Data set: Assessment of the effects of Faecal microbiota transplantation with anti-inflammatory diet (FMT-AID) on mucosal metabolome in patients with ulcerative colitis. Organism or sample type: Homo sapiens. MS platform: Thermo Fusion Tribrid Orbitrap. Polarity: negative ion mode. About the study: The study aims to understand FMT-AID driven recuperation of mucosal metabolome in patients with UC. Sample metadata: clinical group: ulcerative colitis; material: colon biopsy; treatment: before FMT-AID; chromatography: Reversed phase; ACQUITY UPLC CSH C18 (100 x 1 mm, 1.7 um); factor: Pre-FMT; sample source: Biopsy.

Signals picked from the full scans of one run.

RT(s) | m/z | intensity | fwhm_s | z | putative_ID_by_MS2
20 | 116.928 | 1.5e6 | 9 | - |
24 | 116.928 | 1.5e6 | 12 | - |
24 | 96.960 | 1.4e6 | 26 | - |
25 | 91.004 | 2.2e6 | 10 | - |
29 | 148.950 | 4.3e5 | 7 | - |
29 | 304.910 | 4.2e5 | 7 | - |
29 | 275.906 | 3.3e5 | 7 | - |
29 | 164.935 | 3.3e5 | 7 | - |
29 | 175.969 | 3.1e5 | 7 | - |
31 | 272.960 | 6.9e6 | 7 | 1 |
31 | 174.956 | 3.9e6 | 7 | 1 |
31 | 288.937 | 2.7e6 | 7 | 1 |
31 | 160.976 | 1.5e6 | 7 | - |
31 | 159.979 | 1.3e6 | 7 | 1 |
31 | 402.918 | 9.3e5 | 5 | - |
31 | 386.940 | 7.7e5 | 5 | - |
31 | 115.921 | 4.7e5 | 8 | - |
31 | 340.947 | 4.7e5 | 7 | - |
31 | 356.925 | 3.8e5 | 7 | - |
31 | 114.989 | 3.1e5 | 7 | - |
31 | 304.914 | 3.0e5 | 7 | - |
31 | 264.928 | 2.9e5 | 5 | - |
32 | 226.966 | 4.6e6 | 7 | 1 |
32 | 294.954 | 2.3e6 | 5 | 1 |
32 | 362.942 | 1.9e6 | 5 | - |
32 | 242.944 | 8.1e5 | 7 | - |
32 | 310.929 | 8.1e5 | 5 | - |
32 | 128.959 | 5.1e5 | 7 | - |
32 | 408.935 | 4.9e5 | 5 | - |
32 | 178.978 | 2.8e5 | 7 | - |
34 | 378.916 | 1.2e6 | 8 | - |
34 | 394.891 | 6.4e5 | 7 | - |
36 | 112.986 | 1.7e7 | 9 | 1 | C2F3O2-
36 | 248.961 | 5.8e6 | 7 | 1 |
36 | 264.935 | 4.2e6 | 5 | - |
36 | 332.923 | 3.5e6 | 7 | 1 |
36 | 348.897 | 2.5e6 | 7 | - |
36 | 316.949 | 2.5e6 | 7 | - |
36 | 180.973 | 2.3e6 | 7 | - |
36 | 416.884 | 2.1e6 | 7 | - |
36 | 484.872 | 2.0e6 | 7 | - |
36 | 280.909 | 1.8e6 | 7 | - |
36 | 400.910 | 1.8e6 | 7 | - |
36 | 468.898 | 1.4e6 | 7 | - |
36 | 500.846 | 1.3e6 | 7 | - |
36 | 432.858 | 1.2e6 | 7 | - |
36 | 552.860 | 1.1e6 | 7 | - |
36 | 364.871 | 9.4e5 | 7 | - |
36 | 196.947 | 9.4e5 | 7 | - |
36 | 568.833 | 9.3e5 | 7 | - |
36 | 384.936 | 8.5e5 | 7 | - |
36 | 536.885 | 6.7e5 | 7 | - |
36 | 350.895 | 3.5e5 | 7 | - |
36 | 266.933 | 3.2e5 | 7 | - |
36 | 282.907 | 2.6e5 | 7 | - |
37 | 128.960 | 4.1e6 | 7 | - |
37 | 173.104 | 1.3e6 | 7 | - | C6H13N4O2-
37 | 241.092 | 6.8e5 | 7 | - |
37 | 222.050 | 3.4e5 | 7 | - |
37 | 130.958 | 2.9e5 | 7 | - |
39 | 225.062 | 3.2e7 | 5 | 1 |
39 | 213.049 | 2.6e6 | 5 | - |
39 | 207.999 | 2.3e6 | 7 | - |
39 | 191.995 | 2.2e6 | 5 | - |
39 | 154.062 | 2.0e6 | 7 | - | C6H8N3O2-
39 | 275.987 | 6.5e5 | 7 | - |
39 | 229.023 | 3.5e5 | 5 | - |
39 | 255.072 | 2.7e5 | 5 | - |
41 | 140.012 | 5.7e6 | 7 | 1 |
41 | 228.064 | 5.2e6 | 7 | 1 |
41 | 179.056 | 4.2e6 | 9 | 1 |
41 | 284.099 | 3.4e6 | 5 | - |
41 | 131.046 | 3.0e6 | 7 | - |
41 | 214.049 | 2.7e6 | 9 | 1 |
41 | 168.043 | 2.2e6 | 7 | - | C4H11NO4P-
41 | 307.074 | 1.6e6 | 5 | - |
41 | 127.051 | 1.2e6 | 5 | - |
41 | 323.078 | 1.0e6 | 5 | - |
41 | 304.071 | 8.8e5 | 5 | - |
41 | 320.076 | 8.4e5 | 7 | - |
41 | 281.031 | 4.0e5 | 5 | - |
41 | 119.054 | 3.9e5 | 5 | - |
41 | 239.017 | 3.8e5 | 9 | - |
41 | 301.117 | 3.8e5 | 5 | - |
41 | 108.012 | 2.6e5 | 5 | - |
43 | 146.046 | 9.1e7 | 6 | 1 | C5H9NO4 [M-H]-
43 | 128.035 | 8.0e6 | 6 | 1 | C5H6NO3-
43 | 205.052 | 2.3e6 | 6 | - |
43 | 102.056 | 1.5e6 | 6 | - |
43 | 232.061 | 1.1e6 | 5 | - |
43 | 289.116 | 1.1e6 | 8 | 1 |
43 | 174.088 | 1.1e6 | 6 | - | C6H12N3O3-
43 | 214.034 | 1.1e6 | 8 | - |
43 | 315.081 | 1.0e6 | 5 | - |
43 | 231.065 | 8.3e5 | 5 | - |
43 | 144.048 | 6.9e5 | 5 | - |
43 | 218.045 | 6.6e5 | 6 | - |
43 | 131.083 | 6.0e5 | 8 | - |
43 | 168.028 | 5.6e5 | 6 | - |
43 | 302.101 | 5.2e5 | 7 | - |
43 | 236.015 | 3.7e5 | 7 | - |
43 | 251.990 | 3.5e5 | 7 | - |
43 | 331.055 | 3.1e5 | 5 | - |
43 | 326.110 | 3.1e5 | 6 | - |
43 | 147.043 | 3.0e5 | 6 | - |
43 | 301.066 | 2.6e5 | 6 | - |
44 | 218.031 | 4.4e7 | 6 | 1 |
44 | 219.028 | 3.5e7 | 6 | 1 |
44 | 262.038 | 3.3e7 | 6 | - |
44 | 217.035 | 2.1e7 | 6 | 1 |
44 | 261.042 | 2.0e7 | 6 | - |
44 | 124.007 | 1.8e7 | 8 | 1 | C2H7NO3S [M-H]-
44 | 132.030 | 1.5e7 | 8 | 1 |
44 | 145.062 | 9.6e6 | 10 | - |
44 | 306.045 | 9.1e6 | 6 | - |
44 | 260.046 | 6.7e6 | 6 | - |
44 | 305.049 | 6.6e6 | 6 | - |
44 | 105.017 | 6.4e6 | 6 | - |
44 | 307.042 | 5.5e6 | 5 | - |
44 | 216.039 | 5.2e6 | 6 | - |
44 | 174.024 | 4.2e6 | 6 | - |
44 | 175.021 | 4.2e6 | 6 | - |
44 | 293.067 | 4.1e6 | 6 | - |
44 | 104.021 | 3.2e6 | 6 | - |
44 | 177.019 | 3.1e6 | 6 | - |
44 | 292.070 | 3.1e6 | 6 | - |
44 | 151.023 | 2.7e6 | 6 | - |
44 | 304.053 | 2.5e6 | 5 | - |
44 | 336.078 | 2.3e6 | 6 | - |
44 | 337.074 | 2.1e6 | 6 | - |
44 | 249.021 | 2.0e6 | 8 | - |
44 | 176.023 | 2.0e6 | 6 | - |
44 | 203.021 | 2.0e6 | 10 | 1 |
44 | 248.025 | 2.0e6 | 6 | - |
44 | 159.008 | 1.7e6 | 10 | - |
44 | 173.028 | 1.5e6 | 8 | - |
44 | 380.085 | 1.4e6 | 6 | - |
44 | 131.014 | 1.2e6 | 5 | 1 |
44 | 381.081 | 1.2e6 | 5 | - |
44 | 150.026 | 1.2e6 | 6 | - |
44 | 259.049 | 9.6e5 | 5 | - |
44 | 203.016 | 9.2e5 | 6 | - |
44 | 202.019 | 9.1e5 | 5 | - |
44 | 249.059 | 8.5e5 | 6 | - |
44 | 172.042 | 8.4e5 | 6 | - |
44 | 130.017 | 8.3e5 | 8 | - |
44 | 264.037 | 7.0e5 | 5 | - |
44 | 264.043 | 6.9e5 | 5 | - |
44 | 291.074 | 6.6e5 | 6 | - |
44 | 247.028 | 6.6e5 | 6 | - |
44 | 192.035 | 5.8e5 | 5 | - |
44 | 149.024 | 5.6e5 | 5 | - |
44 | 193.031 | 5.2e5 | 5 | - |
44 | 265.033 | 5.1e5 | 5 | - |
44 | 333.038 | 4.9e5 | 6 | - |
44 | 146.048 | 4.2e5 | 6 | - |
44 | 248.062 | 3.9e5 | 8 | - |
44 | 148.027 | 3.9e5 | 5 | - |
44 | 189.019 | 3.2e5 | 6 | - |
44 | 161.045 | 3.2e5 | 8 | - |
44 | 103.024 | 3.0e5 | 6 | - |
44 | 201.023 | 2.9e5 | 5 | - |
44 | 115.004 | 2.6e5 | 8 | - |
44 | 157.016 | 2.5e5 | 8 | - |
46 | 205.014 | 1.2e7 | 10 | 1 |
46 | 204.018 | 8.5e6 | 10 | 1 |
46 | 130.062 | 3.7e6 | 6 | - |
46 | 88.040 | 2.6e6 | 6 | - |
46 | 158.012 | 1.3e6 | 10 | - |
46 | 198.050 | 9.1e5 | 5 | - |
46 | 488.163 | 6.1e5 | 6 | - |
46 | 472.179 | 5.9e5 | 6 | - |
46 | 445.054 | 5.3e5 | 8 | 1 |
46 | 299.098 | 4.2e5 | 8 | - |
46 | 367.136 | 3.3e5 | 6 | - |
46 | 107.016 | 2.9e5 | 13 | - |
47 | 275.073 | 1.8e6 | 5 | - |
47 | 274.077 | 1.7e6 | 5 | - |
47 | 387.115 | 1.6e6 | 8 | 1 |
47 | 249.077 | 1.0e6 | 5 | - |
47 | 319.080 | 9.5e5 | 5 | - |
47 | 203.067 | 6.9e5 | 6 | - |
47 | 195.051 | 6.8e5 | 8 | - |
47 | 266.088 | 6.0e5 | 6 | - |
47 | 220.083 | 4.9e5 | 6 | - |
47 | 341.109 | 4.9e5 | 8 | - |
47 | 119.035 | 4.2e5 | 10 | - |
47 | 260.089 | 3.8e5 | 8 | - |
47 | 233.078 | 2.8e5 | 8 | - |
49 | 425.082 | 9.5e6 | 6 | 1 |
49 | 181.072 | 4.5e6 | 6 | 1 |
49 | 135.030 | 3.6e6 | 8 | 1 |
49 | 549.168 | 3.5e6 | 6 | 1 |
49 | 132.013 | 3.1e6 | 5 | - |
49 | 209.067 | 1.0e6 | 6 | - | C7H13O7-
49 | 165.040 | 9.7e5 | 10 | - |
49 | 318.060 | 7.2e5 | 5 | - |
49 | 274.105 | 6.7e5 | 8 | - | C10H16N3O6-
49 | 439.087 | 6.2e5 | 6 | - |
49 | 447.063 | 6.1e5 | 6 | - |
49 | 277.033 | 5.3e5 | 8 | - |
49 | 368.060 | 5.3e5 | 8 | - |
49 | 160.935 | 4.8e5 | 13 | - |
49 | 280.036 | 3.6e5 | 8 | - |
49 | 249.040 | 3.5e5 | 6 | - |
49 | 173.009 | 3.2e5 | 6 | - |
49 | 161.026 | 2.8e5 | 8 | - |
49 | 248.044 | 2.6e5 | 8 | - |
51 | 91.004 | 1.8e6 | 49 | - |
51 | 523.059 | 1.6e6 | 9 | 1 |
51 | 601.140 | 1.0e6 | 7 | 1 |
51 | 322.045 | 6.4e5 | 9 | - |
51 | 244.023 | 5.3e5 | 7 | - |
51 | 164.957 | 5.2e5 | 8 | - |
51 | 161.063 | 4.2e5 | 9 | - |
51 | 140.977 | 3.8e5 | 10 | - |
51 | 237.989 | 3.4e5 | 11 | - |
51 | 105.019 | 3.2e5 | 9 | - |
52 | 171.043 | 2.0e6 | 7 | - |
52 | 147.030 | 1.4e6 | 28 | 1 | C5H7O5-
52 | 215.033 | 9.6e5 | 9 | - |
52 | 129.019 | 9.3e5 | 27 | - | C5H5O4-
52 | 142.975 | 8.4e5 | 28 | - |
52 | 173.040 | 7.0e5 | 7 | - |
52 | 140.994 | 5.6e5 | 7 | - |
52 | 256.060 | 4.5e5 | 9 | - |
52 | 241.012 | 3.9e5 | 9 | - |
52 | 539.140 | 3.7e5 | 7 | - |
52 | 217.030 | 2.9e5 | 9 | - |
52 | 139.997 | 2.8e5 | 7 | - |
54 | 132.946 | 3.0e6 | 7 | - |
54 | 259.023 | 2.7e6 | 39 | 1 |
54 | 78.959 | 2.2e6 | 11 | - |
54 | 267.073 | 1.8e6 | 14 | 1 |
54 | 365.050 | 3.0e5 | 14 | - |
56 | 195.811 | 2.4e7 | 11 | - |
56 | 199.805 | 1.4e7 | 11 | - |
56 | 201.802 | 3.1e6 | 11 | - |
56 | 191.020 | 2.3e6 | 30 | 1 | C6H7O7-
56 | 209.030 | 1.2e6 | 26 | 1 | C6H9O8-
56 | 344.076 | 8.7e5 | 12 | 1 |
56 | 198.918 | 3.6e5 | 35 | - |
56 | 406.068 | 3.6e5 | 19 | 1 |
56 | 500.127 | 2.6e5 | 14 | 1 |
58 | 96.969 | 1.4e7 | 16 | - | H2O4P-
58 | 308.099 | 1.0e7 | 19 | 1 |
58 | 133.014 | 1.3e6 | 7 | - |
58 | 314.906 | 1.2e6 | 32 | - |
58 | 216.929 | 1.0e6 | 37 | - |
58 | 288.997 | 8.5e5 | 28 | 1 | C6H10O11P-
60 | 132.947 | 3.6e6 | 11 | - |
60 | 78.959 | 2.3e6 | 12 | - |
60 | 155.866 | 1.5e6 | 9 | - |
60 | 307.008 | 9.0e5 | 25 | 1 | C6H12O12P-
61 | 406.076 | 4.2e6 | 19 | 1 |
61 | 504.054 | 8.7e5 | 19 | 1 |
61 | 333.060 | 5.1e5 | 32 | 1 |
61 | 602.031 | 2.9e5 | 16 | 1 |
61 | 388.066 | 2.6e5 | 19 | 1 |
63 | 275.089 | 1.4e6 | 10 | 1 |
63 | 412.883 | 9.6e5 | 28 | - |
63 | 373.066 | 4.8e5 | 10 | 1 |
63 | 253.050 | 2.6e5 | 28 | - |
65 | 133.014 | 3.8e7 | 14 | 1 |
65 | 172.843 | 1.2e6 | 35 | - |
65 | 174.840 | 1.0e6 | 37 | - |
65 | 257.812 | 5.7e5 | 35 | - |
65 | 390.901 | 5.1e5 | 25 | - |
65 | 243.814 | 3.9e5 | 19 | - |
65 | 241.817 | 3.8e5 | 17 | - |
65 | 442.121 | 3.3e5 | 12 | 1 |
65 | 238.977 | 2.7e5 | 14 | - |
67 | 133.014 | 3.8e7 | 5 | 1 |
67 | 96.969 | 1.3e7 | 16 | - | H2O4P-
67 | 194.947 | 1.2e7 | 32 | - |
67 | 176.936 | 6.6e6 | 32 | - |
67 | 275.022 | 6.1e6 | 10 | 1 |
67 | 134.894 | 6.0e6 | 9 | - |
67 | 292.924 | 4.2e6 | 28 | - |
67 | 78.959 | 2.3e6 | 21 | - |
67 | 155.866 | 2.2e6 | 25 | - |
67 | 230.991 | 1.6e6 | 16 | 1 | C4H8O9P-
67 | 274.026 | 1.6e6 | 10 | 1 |
67 | 357.000 | 1.2e6 | 30 | 1 | C6H15O13P2-
67 | 252.973 | 7.4e5 | 17 | - |
67 | 259.809 | 5.4e5 | 33 | - |
67 | 326.989 | 4.4e5 | 28 | 1 |
67 | 257.880 | 4.3e5 | 14 | - |
67 | 350.951 | 3.2e5 | 16 | - |
67 | 259.877 | 2.6e5 | 14 | - |
67 | 381.812 | 2.5e5 | 30 | 1 |
68 | 132.948 | 3.5e6 | 12 | - |
68 | 153.869 | 3.2e6 | 30 | - |
68 | 134.943 | 1.2e6 | 35 | - |
68 | 111.020 | 1.2e6 | 10 | 1 |
68 | 245.044 | 5.1e5 | 44 | - | C6H14O8P-
68 | 154.869 | 3.6e5 | 30 | - |
68 | 276.929 | 2.7e5 | 32 | - |
70 | 115.004 | 2.9e6 | 16 | 1 |
70 | 331.948 | 5.2e5 | 10 | - |
70 | 157.863 | 3.5e5 | 33 | - |
70 | 96.971 | 3.1e5 | 24 | - | H2O4P-
70 | 209.808 | 2.9e5 | 28 | - |
72 | 132.947 | 3.5e6 | 19 | - |
72 | 322.045 | 2.7e6 | 10 | 1 |
72 | 420.022 | 2.1e6 | 10 | 1 | C9H16N3O12P2-
72 | 259.014 | 5.1e5 | 39 | 1 |
72 | 398.027 | 4.2e5 | 30 | - |
72 | 517.999 | 3.3e5 | 10 | - |
75 | 187.042 | 7.1e6 | 9 | 1 |
75 | 231.032 | 4.2e6 | 7 | 1 |
75 | 186.046 | 1.8e6 | 9 | - |
75 | 230.036 | 1.1e6 | 7 | 1 |
75 | 229.012 | 8.3e5 | 44 | - |
75 | 287.958 | 5.0e5 | 7 | - |
75 | 168.991 | 3.0e5 | 44 | - |
75 | 266.968 | 3.0e5 | 32 | - |
77 | 89.024 | 3.4e7 | 5 | 1 |
77 | 134.895 | 7.1e6 | 21 | - |
77 | 80.975 | 2.6e6 | 32 | - |
77 | 136.892 | 2.3e6 | 25 | - |
77 | 187.001 | 1.8e6 | 9 | 1 | C3H8O7P-
77 | 196.895 | 1.8e6 | 28 | - |
77 | 178.952 | 9.2e5 | 33 | - |
77 | 115.021 | 5.7e5 | 11 | - |
77 | 306.077 | 5.4e5 | 11 | 1 |
77 | 125.001 | 5.1e5 | 11 | - |
77 | 213.889 | 5.0e5 | 12 | - |
77 | 171.006 | 4.3e5 | 26 | - |
77 | 132.900 | 3.7e5 | 16 | - |
77 | 215.886 | 3.2e5 | 12 | - |
77 | 160.941 | 2.8e5 | 33 | - |
77 | 297.015 | 2.8e5 | 26 | - |
77 | 137.892 | 2.7e5 | 25 | - |
79 | 96.970 | 1.2e7 | 11 | - | H2O4P-
79 | 116.928 | 2.1e6 | 19 | - |
79 | 135.895 | 8.4e5 | 25 | - |
81 | 156.925 | 3.2e5 | 32 | - |
81 | 221.835 | 2.9e5 | 39 | - |
82 | 89.024 | 2.1e7 | 9 | - |
82 | 154.928 | 9.6e5 | 44 | - |
82 | 264.998 | 6.4e5 | 9 | 1 |
82 | 82.972 | 3.7e5 | 51 | - |
84 | 167.021 | 5.9e6 | 11 | 1 |
84 | 183.016 | 1.3e6 | 12 | 1 | C5H3N4O4-
84 | 196.812 | 7.4e5 | 30 | - |
84 | 197.802 | 4.0e5 | 21 | - |
84 | 195.806 | 2.9e5 | 30 | - |
86 | 199.805 | 2.2e7 | 32 | - |
86 | 201.802 | 4.8e6 | 30 | - |
86 | 135.031 | 1.8e6 | 7 | - | C5H3N4O-
88 | 300.050 | 9.0e5 | 46 | - |
89 | 80.975 | 2.4e6 | 11 | - |
89 | 205.840 | 1.3e6 | 11 | - |
91 | 89.024 | 7.3e6 | 26 | - |
91 | 171.008 | 2.7e6 | 11 | 1 |
91 | 87.009 | 3.2e5 | 47 | - |
93 | 135.031 | 1.9e7 | 9 | 1 | C5H3N4O-
93 | 199.037 | 1.8e6 | 35 | - |
93 | 174.041 | 4.7e5 | 25 | 1 |
93 | 110.985 | 2.5e5 | 46 | - |
95 | 160.842 | 1.1e6 | 18 | - |
95 | 346.057 | 8.4e5 | 32 | 1 | C10H13N5O7P-
95 | 117.929 | 3.7e5 | 28 | - |
96 | 162.839 | 9.9e5 | 34 | 1 |
96 | 92.928 | 7.2e5 | 23 | - |
96 | 94.925 | 4.8e5 | 23 | - |
96 | 197.803 | 4.2e5 | 28 | - |
96 | 197.022 | 3.0e5 | 41 | - |
96 | 195.807 | 2.9e5 | 39 | - |
98 | 197.808 | 4.8e7 | 41 | - |
98 | 195.812 | 3.9e7 | 42 | - |
98 | 199.805 | 2.3e7 | 12 | 1 |
98 | 198.808 | 9.8e5 | 42 | 1 |
98 | 162.842 | 5.8e5 | 23 | - |
98 | 174.840 | 5.8e5 | 9 | - |
98 | 288.121 | 2.6e5 | 12 | - |
100 | 193.816 | 2.3e6 | 42 | - |
100 | 128.035 | 2.3e6 | 5 | - | C5H6NO3-
100 | 160.842 | 1.0e6 | 14 | - |
100 | 203.799 | 3.9e5 | 37 | - |
100 | 197.813 | 3.3e5 | 44 | - |
100 | 195.817 | 2.7e5 | 42 | - |
102 | 197.812 | 4.0e5 | 23 | - |
102 | 195.816 | 3.6e5 | 25 | - |
105 | 116.928 | 4.1e6 | 9 | - |
105 | 413.651 | 5.4e5 | 11 | - |
105 | 411.654 | 5.0e5 | 11 | - |
105 | 415.648 | 3.6e5 | 11 | - |
105 | 441.682 | 2.8e5 | 11 | - |
107 | 164.012 | 2.8e5 | 14 | - | C5H7ClNO3-
109 | 91.004 | 1.8e6 | 34 | - |
109 | 185.994 | 6.5e5 | 16 | 1 |
109 | 214.988 | 4.3e5 | 11 | 1 |
111 | 128.035 | 1.1e7 | 19 | 1 | C5H6NO3-
111 | 205.840 | 2.8e6 | 9 | 1 |
111 | 221.852 | 1.0e6 | 9 | 1 |
111 | 209.834 | 8.0e5 | 14 | - |
111 | 151.026 | 5.8e5 | 5 | - |
111 | 87.009 | 3.4e5 | 166 | - |
